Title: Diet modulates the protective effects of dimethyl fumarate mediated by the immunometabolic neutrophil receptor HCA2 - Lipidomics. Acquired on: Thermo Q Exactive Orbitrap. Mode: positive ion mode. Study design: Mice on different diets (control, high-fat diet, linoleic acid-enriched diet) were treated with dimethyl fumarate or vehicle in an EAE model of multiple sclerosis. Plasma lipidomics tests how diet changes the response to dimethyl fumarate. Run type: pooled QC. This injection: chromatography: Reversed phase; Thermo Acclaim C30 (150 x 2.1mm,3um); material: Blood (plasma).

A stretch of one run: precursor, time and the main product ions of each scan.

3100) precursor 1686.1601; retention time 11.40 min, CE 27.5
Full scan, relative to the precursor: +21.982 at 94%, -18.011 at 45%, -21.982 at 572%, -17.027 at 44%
mz:130.8752 ab:159
mz:146.9819 ab:912
mz:149.7797 ab:210
mz:154.0190 ab:202
mz:168.3825 ab:182
mz:206.2663 ab:247
mz:344.5948 ab:264
mz:603.5371 ab:462
mz:625.5212 ab:1000
mz:626.5239 ab:617
mz:645.9714 ab:322
mz:649.5224 ab:412
mz:749.5164 ab:901
mz:750.5173 ab:394
mz:775.9268 ab:332
mz:808.5863 ab:608
mz:1115.6215 ab:354
mz:1349.8533 ab:346

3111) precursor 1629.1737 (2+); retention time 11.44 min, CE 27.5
mz:318.5552 ab:34
mz:327.9640 ab:29
mz:359.4822 ab:34
mz:465.2407 ab:37
mz:603.5322 ab:187
mz:604.5406 ab:42
mz:625.1356 ab:41
mz:625.5200 ab:705
mz:626.5216 ab:336
mz:667.3519 ab:34
mz:749.5139 ab:706
mz:750.5134 ab:257
mz:751.5271 ab:44
mz:808.5859 ab:1000
mz:809.5863 ab:503
mz:810.5929 ab:53
mz:1595.1730 ab:54
mz:1701.3004 ab:46
mz:1909.5641 ab:44

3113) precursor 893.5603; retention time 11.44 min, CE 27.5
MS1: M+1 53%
mz:82.9534 ab:75
mz:86.0966 ab:393
mz:91.9532 ab:303
mz:146.9824 ab:925
mz:179.0041 ab:85
mz:180.2126 ab:75
mz:223.8299 ab:76
mz:304.2690 ab:78
mz:603.5321 ab:218
mz:625.5186 ab:1000
mz:749.5140 ab:413
mz:808.5865 ab:421

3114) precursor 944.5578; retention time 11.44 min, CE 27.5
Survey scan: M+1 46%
mz:86.0968 ab:330
mz:91.9489 ab:319
mz:91.9554 ab:164
mz:146.9822 ab:1000
mz:152.9183 ab:53
mz:156.1276 ab:50
mz:189.0333 ab:50
mz:465.2363 ab:66
mz:603.5399 ab:328
mz:610.5273 ab:59
mz:625.5170 ab:970
mz:749.5145 ab:498
mz:808.5834 ab:368

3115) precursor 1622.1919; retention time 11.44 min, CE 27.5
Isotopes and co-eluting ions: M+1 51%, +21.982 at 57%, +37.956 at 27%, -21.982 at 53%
mz:146.9819 ab:206
mz:149.7408 ab:45
mz:161.8158 ab:39
mz:167.4396 ab:54
mz:184.0740 ab:1000
mz:278.7105 ab:64
mz:423.6620 ab:65
mz:566.4802 ab:72
mz:568.8060 ab:64
mz:580.4194 ab:67
mz:603.5406 ab:80
mz:625.5219 ab:109
mz:626.7807 ab:71

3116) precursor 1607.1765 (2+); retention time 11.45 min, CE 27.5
mz:289.5176 ab:85
mz:354.5296 ab:100
mz:407.2393 ab:81
mz:457.0378 ab:82
mz:603.5381 ab:152
mz:625.5193 ab:661
mz:626.5176 ab:384
mz:627.5264 ab:93
mz:649.5188 ab:313
mz:650.5222 ab:128
mz:749.5103 ab:676
mz:750.5156 ab:239
mz:777.8088 ab:97
mz:808.5829 ab:1000
mz:809.5858 ab:422
mz:832.5927 ab:158
mz:833.5897 ab:160
mz:1079.4595 ab:141
mz:2150.5503 ab:139
mz:2857.9678 ab:138

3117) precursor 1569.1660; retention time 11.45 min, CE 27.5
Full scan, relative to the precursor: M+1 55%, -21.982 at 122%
mz:146.9816 ab:1000
mz:179.6740 ab:161
mz:184.0737 ab:670
mz:189.3414 ab:181
mz:257.1799 ab:202
mz:599.5048 ab:418
mz:600.5080 ab:388
mz:603.5362 ab:352
mz:625.5196 ab:707
mz:626.5237 ab:756
mz:667.1381 ab:254
mz:670.4437 ab:291
mz:749.5139 ab:397
mz:808.5947 ab:608

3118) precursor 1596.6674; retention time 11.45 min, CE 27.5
mz:124.9998 ab:26
mz:146.9822 ab:697
mz:147.9854 ab:32
mz:181.1413 ab:12
mz:184.0739 ab:1000
mz:188.0082 ab:26
mz:198.0900 ab:83
mz:201.8736 ab:12
mz:210.9890 ab:10
mz:216.0880 ab:12
mz:381.9477 ab:13
mz:465.2405 ab:44
mz:466.2434 ab:32
mz:469.2741 ab:19
mz:549.2448 ab:17
mz:603.5358 ab:188
mz:604.5399 ab:181
mz:605.5406 ab:86
mz:622.0947 ab:16
mz:625.5186 ab:623
mz:626.5220 ab:783
mz:627.5249 ab:315
mz:734.6927 ab:18
mz:749.5117 ab:271
mz:750.5142 ab:439
mz:751.5157 ab:182
mz:808.5872 ab:244
mz:809.5887 ab:329
mz:810.5925 ab:228
mz:1527.7727 ab:17

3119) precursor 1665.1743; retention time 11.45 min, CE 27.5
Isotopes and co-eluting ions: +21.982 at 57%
mz:146.9822 ab:1000
mz:150.7970 ab:99
mz:270.8643 ab:126
mz:278.0324 ab:160
mz:282.6208 ab:145
mz:351.4581 ab:138
mz:355.5476 ab:166
mz:428.4167 ab:152
mz:539.6854 ab:195
mz:570.7136 ab:147
mz:603.5390 ab:383
mz:604.5389 ab:244
mz:625.5181 ab:952
mz:626.5171 ab:828
mz:627.5320 ab:448
mz:674.5570 ab:186
mz:749.5175 ab:538
mz:750.5149 ab:317
mz:751.5228 ab:230
mz:808.5887 ab:519
mz:809.5906 ab:610
mz:810.5908 ab:254
mz:1019.9485 ab:192
mz:1475.3087 ab:225
mz:1503.2823 ab:241

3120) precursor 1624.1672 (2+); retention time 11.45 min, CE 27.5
mz:381.8259 ab:107
mz:554.0013 ab:137
mz:563.6049 ab:132
mz:603.5298 ab:215
mz:625.5157 ab:680
mz:626.5267 ab:273
mz:749.5062 ab:543
mz:750.5230 ab:245
mz:808.5872 ab:1000
mz:809.5846 ab:557
mz:2645.5044 ab:225

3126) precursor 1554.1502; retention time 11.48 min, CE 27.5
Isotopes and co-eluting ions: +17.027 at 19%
mz:122.8235 ab:28
mz:134.5360 ab:28
mz:137.2708 ab:36
mz:146.9816 ab:29
mz:166.6362 ab:31
mz:171.7780 ab:34
mz:176.2527 ab:34
mz:184.0739 ab:1000
mz:213.1035 ab:40
mz:250.0443 ab:42
mz:258.6140 ab:35
mz:291.3416 ab:37
mz:291.3776 ab:40
mz:311.1397 ab:50
mz:359.8508 ab:50
mz:475.7784 ab:42
mz:750.5236 ab:62
mz:842.0147 ab:60
mz:1125.1012 ab:61
mz:1184.4418 ab:56

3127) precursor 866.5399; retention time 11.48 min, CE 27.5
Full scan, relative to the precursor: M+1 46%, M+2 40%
mz:65.0588 ab:64
mz:86.0968 ab:285
mz:91.9475 ab:66
mz:91.9526 ab:273
mz:146.9823 ab:1000
mz:255.1606 ab:78
mz:367.1337 ab:85
mz:603.5325 ab:274
mz:625.5211 ab:881
mz:749.5135 ab:403
mz:808.5906 ab:350

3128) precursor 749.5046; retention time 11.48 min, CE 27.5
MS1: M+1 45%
mz:91.9525 ab:855
mz:98.0959 ab:123
mz:132.9223 ab:139
mz:146.9823 ab:1000
mz:184.0739 ab:741
mz:223.2678 ab:127
mz:276.2229 ab:138
mz:442.6841 ab:163
mz:446.0388 ab:153
mz:603.5308 ab:153
mz:625.5167 ab:404

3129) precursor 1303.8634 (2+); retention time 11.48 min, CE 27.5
mz:204.7855 ab:61
mz:285.0967 ab:69
mz:294.2158 ab:59
mz:301.6484 ab:62
mz:329.5725 ab:67
mz:529.5281 ab:62
mz:603.5376 ab:121
mz:610.8692 ab:67
mz:625.5188 ab:646
mz:626.5236 ab:97
mz:749.5113 ab:577
mz:750.5119 ab:142
mz:808.5845 ab:1000
mz:809.5957 ab:253
mz:986.2302 ab:75

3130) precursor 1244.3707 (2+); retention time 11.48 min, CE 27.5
mz:170.9916 ab:145
mz:290.5724 ab:161
mz:432.4948 ab:199
mz:521.8798 ab:202
mz:600.1886 ab:235
mz:625.5212 ab:1000
mz:626.5175 ab:383
mz:665.5708 ab:227
mz:749.5134 ab:568
mz:750.5279 ab:289
mz:808.5824 ab:982
mz:809.5873 ab:437
mz:1710.8552 ab:301
mz:1948.2742 ab:298
mz:2026.8912 ab:280
mz:2472.9893 ab:247

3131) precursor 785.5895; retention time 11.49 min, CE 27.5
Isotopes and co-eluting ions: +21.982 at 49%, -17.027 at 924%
mz:86.0967 ab:52
mz:91.9495 ab:41
mz:104.1077 ab:11
mz:125.0002 ab:15
mz:184.0739 ab:1000
mz:185.0780 ab:29
mz:361.2078 ab:13
mz:572.0710 ab:15

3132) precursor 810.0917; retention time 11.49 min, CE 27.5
mz:57.0704 ab:16
mz:67.0546 ab:11
mz:71.0859 ab:14
mz:81.0701 ab:16
mz:86.0967 ab:237
mz:87.0999 ab:26
mz:91.9524 ab:21
mz:95.0858 ab:22
mz:97.1016 ab:10
mz:109.1013 ab:11
mz:123.1174 ab:10
mz:146.9823 ab:661
mz:147.9855 ab:34
mz:184.0740 ab:1000
mz:188.0091 ab:12
mz:465.2381 ab:12
mz:466.2444 ab:13
mz:603.5342 ab:16
mz:604.5405 ab:99
mz:605.5417 ab:11
mz:625.5190 ab:39
mz:626.5222 ab:252
mz:627.5230 ab:28
mz:750.5136 ab:54

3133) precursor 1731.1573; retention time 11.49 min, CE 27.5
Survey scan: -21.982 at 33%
mz:133.3329 ab:109
mz:144.5074 ab:128
mz:146.5866 ab:108
mz:146.9824 ab:461
mz:150.3284 ab:117
mz:229.6062 ab:152
mz:303.4321 ab:165
mz:310.4090 ab:180
mz:344.5940 ab:182
mz:507.2507 ab:301
mz:604.5481 ab:238
mz:625.5176 ab:1000
mz:626.5198 ab:375
mz:749.5139 ab:628
mz:808.5941 ab:666
mz:809.5907 ab:382
mz:837.3057 ab:291
mz:843.6712 ab:192
mz:854.1901 ab:226
mz:1349.3527 ab:279
mz:1504.5452 ab:269
mz:1599.7217 ab:243

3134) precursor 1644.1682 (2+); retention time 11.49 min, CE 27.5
mz:235.3748 ab:172
mz:257.4314 ab:190
mz:303.2202 ab:167
mz:343.6487 ab:201
mz:397.4735 ab:196
mz:462.4748 ab:266
mz:603.5350 ab:271
mz:625.5217 ab:1000
mz:626.5276 ab:310
mz:749.5131 ab:688
mz:757.8760 ab:272
mz:808.5875 ab:852
mz:1088.7480 ab:255
mz:1187.0442 ab:295
mz:1762.8708 ab:306
mz:1799.3302 ab:309
mz:2206.3455 ab:272
mz:2661.9250 ab:345

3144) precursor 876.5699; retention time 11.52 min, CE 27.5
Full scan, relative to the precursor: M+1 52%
mz:71.0731 ab:12
mz:71.0859 ab:18
mz:81.0702 ab:19
mz:85.1017 ab:12
mz:86.0967 ab:324
mz:91.9532 ab:41
mz:95.0859 ab:23
mz:111.1183 ab:11
mz:146.9822 ab:1000
mz:184.9682 ab:10
mz:188.0111 ab:13
mz:394.7285 ab:13
mz:422.0968 ab:12
mz:452.8788 ab:14
mz:465.2388 ab:40
mz:469.2709 ab:18
mz:542.0197 ab:10
mz:547.9958 ab:10
mz:603.5369 ab:301
mz:625.5186 ab:911
mz:749.3774 ab:19
mz:749.5117 ab:375
mz:779.1936 ab:12
mz:808.5868 ab:286

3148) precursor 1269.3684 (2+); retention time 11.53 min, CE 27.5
mz:188.2200 ab:74
mz:231.7670 ab:91
mz:304.4708 ab:94
mz:603.5418 ab:119
mz:623.2077 ab:118
mz:625.5202 ab:676
mz:626.5259 ab:162
mz:739.6002 ab:116
mz:749.5076 ab:679
mz:808.5861 ab:1000
mz:809.5876 ab:271

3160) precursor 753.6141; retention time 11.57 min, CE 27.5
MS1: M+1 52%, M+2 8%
mz:65.9975 ab:11
mz:86.0967 ab:34
mz:91.9492 ab:25
mz:91.9546 ab:21
mz:125.0007 ab:17
mz:184.0740 ab:1000
mz:405.4771 ab:13
mz:673.8403 ab:14

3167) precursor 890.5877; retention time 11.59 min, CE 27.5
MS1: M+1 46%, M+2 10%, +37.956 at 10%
mz:86.0969 ab:326
mz:91.9540 ab:301
mz:146.9821 ab:1000
mz:192.1005 ab:104
mz:302.8107 ab:129
mz:393.0233 ab:111
mz:603.5342 ab:286
mz:625.5176 ab:817
mz:648.5230 ab:141
mz:749.5079 ab:386
mz:808.5826 ab:230

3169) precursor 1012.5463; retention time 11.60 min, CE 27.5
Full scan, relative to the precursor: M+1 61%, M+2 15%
mz:86.0968 ab:189
mz:91.9474 ab:150
mz:91.9536 ab:434
mz:146.9826 ab:556
mz:314.2348 ab:91
mz:471.9334 ab:115
mz:603.5303 ab:238
mz:625.5177 ab:1000
mz:749.5083 ab:749
mz:761.8577 ab:113
mz:808.5833 ab:748

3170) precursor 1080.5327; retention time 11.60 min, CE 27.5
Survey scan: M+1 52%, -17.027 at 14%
mz:75.9902 ab:102
mz:86.0970 ab:143
mz:91.9510 ab:583
mz:146.9819 ab:672
mz:152.8071 ab:116
mz:324.9701 ab:116
mz:584.6313 ab:125
mz:625.5189 ab:1000
mz:749.5093 ab:586
mz:808.5864 ab:802

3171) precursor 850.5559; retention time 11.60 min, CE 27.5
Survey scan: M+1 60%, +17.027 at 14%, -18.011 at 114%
mz:86.0966 ab:95
mz:91.9522 ab:269
mz:134.8832 ab:64
mz:146.9823 ab:280
mz:184.0738 ab:1000
mz:185.0772 ab:198
mz:395.1599 ab:65
mz:444.4762 ab:68
mz:577.5143 ab:95
mz:593.6411 ab:62
mz:599.5037 ab:271
mz:723.4981 ab:102
mz:739.0494 ab:62

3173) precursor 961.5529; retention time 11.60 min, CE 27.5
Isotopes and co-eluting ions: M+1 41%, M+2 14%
mz:72.0771 ab:470
mz:87.9803 ab:427
mz:91.9527 ab:674
mz:95.9762 ab:458
mz:146.9823 ab:1000
mz:222.9989 ab:474
mz:237.7984 ab:568
mz:316.0382 ab:517
mz:597.5440 ab:520
mz:625.5176 ab:976
mz:749.4984 ab:695

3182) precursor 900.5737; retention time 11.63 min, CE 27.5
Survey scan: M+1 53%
mz:86.0966 ab:249
mz:91.9511 ab:436
mz:146.9819 ab:471
mz:280.8347 ab:105
mz:447.1619 ab:101
mz:627.5421 ab:142
mz:649.5150 ab:1000
mz:773.5117 ab:311
mz:832.5762 ab:181

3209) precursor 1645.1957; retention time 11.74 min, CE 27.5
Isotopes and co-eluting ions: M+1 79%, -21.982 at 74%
mz:119.8854 ab:103
mz:133.3483 ab:140
mz:146.9816 ab:728
mz:148.4359 ab:144
mz:153.5022 ab:173
mz:156.3243 ab:159
mz:173.5840 ab:136
mz:251.3394 ab:198
mz:265.0439 ab:198
mz:376.9691 ab:193
mz:424.9223 ab:221
mz:625.5222 ab:563
mz:626.5217 ab:335
mz:675.5335 ab:1000
mz:676.5420 ab:514
mz:749.5127 ab:332
mz:800.5248 ab:296
mz:808.5872 ab:279
mz:809.5947 ab:332

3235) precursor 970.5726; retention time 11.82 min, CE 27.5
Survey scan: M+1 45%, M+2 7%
mz:83.0364 ab:82
mz:86.0965 ab:383
mz:91.9488 ab:221
mz:91.9549 ab:182
mz:129.8712 ab:72
mz:146.9821 ab:857
mz:629.5500 ab:270
mz:651.5349 ab:1000
mz:675.5338 ab:126
mz:775.5276 ab:355
mz:834.5908 ab:229

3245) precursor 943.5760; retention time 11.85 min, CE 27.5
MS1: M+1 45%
mz:86.0967 ab:282
mz:91.9501 ab:571
mz:120.9215 ab:129
mz:146.9825 ab:377
mz:159.9825 ab:119
mz:213.8368 ab:135
mz:231.9376 ab:137
mz:675.5369 ab:1000
mz:799.5232 ab:429
mz:858.6006 ab:213

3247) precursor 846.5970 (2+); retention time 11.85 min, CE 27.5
mz:119.4131 ab:25
mz:124.9995 ab:27
mz:146.9820 ab:78
mz:177.5040 ab:24
mz:182.1268 ab:35
mz:183.0311 ab:25
mz:184.0739 ab:1000
mz:224.6895 ab:29
mz:319.3368 ab:33
mz:344.3876 ab:36
mz:356.8006 ab:34
mz:435.2379 ab:45
mz:544.8381 ab:46
mz:663.5369 ab:250
mz:742.8228 ab:48
mz:787.5416 ab:137
mz:1387.5618 ab:47

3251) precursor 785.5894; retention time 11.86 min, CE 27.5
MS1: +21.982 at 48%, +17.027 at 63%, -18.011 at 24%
mz:86.0967 ab:42
mz:91.9529 ab:112
mz:184.0740 ab:1000
mz:185.0776 ab:94
mz:295.9758 ab:28

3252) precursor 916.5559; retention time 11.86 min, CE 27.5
mz:86.0967 ab:541
mz:86.8913 ab:128
mz:91.9507 ab:733
mz:146.9821 ab:1000
mz:291.7377 ab:139
mz:321.0537 ab:158
mz:473.9040 ab:162
mz:521.8800 ab:151
mz:629.5432 ab:203
mz:651.5386 ab:842
mz:675.5353 ab:842
mz:775.5240 ab:324
mz:799.5217 ab:240
mz:834.5941 ab:411
mz:858.5881 ab:196

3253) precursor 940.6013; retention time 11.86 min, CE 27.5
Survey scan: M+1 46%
mz:91.9482 ab:460
mz:91.9541 ab:500
mz:136.0733 ab:234
mz:146.9823 ab:355
mz:252.7437 ab:215
mz:675.5351 ab:1000
mz:799.5264 ab:344
mz:858.5607 ab:309
mz:885.7009 ab:291

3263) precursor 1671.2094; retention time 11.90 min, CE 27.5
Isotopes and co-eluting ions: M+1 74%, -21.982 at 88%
mz:120.7353 ab:49
mz:133.3396 ab:56
mz:133.6085 ab:51
mz:146.9823 ab:723
mz:195.7084 ab:73
mz:198.0891 ab:116
mz:248.6987 ab:82
mz:310.4754 ab:86
mz:327.6770 ab:92
mz:371.0503 ab:106
mz:383.9082 ab:93
mz:485.2490 ab:96
mz:629.5581 ab:133
mz:651.5347 ab:921
mz:652.5408 ab:515
mz:675.5322 ab:1000
mz:676.5342 ab:589
mz:775.5259 ab:359
mz:776.5323 ab:208
mz:799.5349 ab:411
mz:800.5316 ab:184
mz:834.6052 ab:255
mz:835.6073 ab:185
mz:858.6073 ab:341
mz:859.6154 ab:201
mz:978.5848 ab:122
mz:1096.7335 ab:109

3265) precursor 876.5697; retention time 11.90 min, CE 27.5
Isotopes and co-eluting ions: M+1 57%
mz:78.9189 ab:59
mz:86.0967 ab:346
mz:91.9483 ab:87
mz:91.9542 ab:109
mz:146.9823 ab:1000
mz:213.9825 ab:48
mz:239.0410 ab:52
mz:305.8679 ab:51
mz:448.3885 ab:59
mz:566.8283 ab:66
mz:603.5363 ab:313
mz:625.5184 ab:841
mz:749.5131 ab:352
mz:808.5894 ab:270

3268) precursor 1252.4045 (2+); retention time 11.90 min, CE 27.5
mz:198.8227 ab:81
mz:199.0052 ab:83
mz:291.9650 ab:105
mz:441.8760 ab:112
mz:651.5333 ab:1000
mz:652.5402 ab:365
mz:653.5535 ab:123
mz:675.5335 ab:748
mz:676.5393 ab:249
mz:775.5275 ab:608
mz:799.5283 ab:308
mz:834.5977 ab:651
mz:835.6044 ab:226
mz:858.6010 ab:234
mz:961.2369 ab:165
mz:1072.2980 ab:151
mz:1129.8037 ab:139
mz:1562.3541 ab:150

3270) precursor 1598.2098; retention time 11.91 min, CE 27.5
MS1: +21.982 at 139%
mz:125.0005 ab:47
mz:135.7866 ab:48
mz:146.0823 ab:58
mz:184.0741 ab:1000
mz:185.0770 ab:68
mz:192.6340 ab:51
mz:340.2822 ab:73
mz:376.7047 ab:64
mz:379.5108 ab:74
mz:399.6691 ab:69
mz:433.4482 ab:77
mz:536.2131 ab:71
mz:566.1186 ab:81
mz:588.5287 ab:70
mz:636.0098 ab:75
mz:733.1611 ab:83

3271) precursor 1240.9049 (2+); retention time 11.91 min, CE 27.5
mz:192.8756 ab:90
mz:197.4243 ab:86
mz:205.1739 ab:90
mz:302.2509 ab:84
mz:333.2469 ab:100
mz:525.5412 ab:104
mz:545.2819 ab:103
mz:651.5356 ab:1000
mz:652.5406 ab:256
mz:775.5255 ab:450
mz:776.5389 ab:159
mz:834.5987 ab:697
mz:835.6119 ab:256
mz:1194.5808 ab:112
mz:1298.6765 ab:120
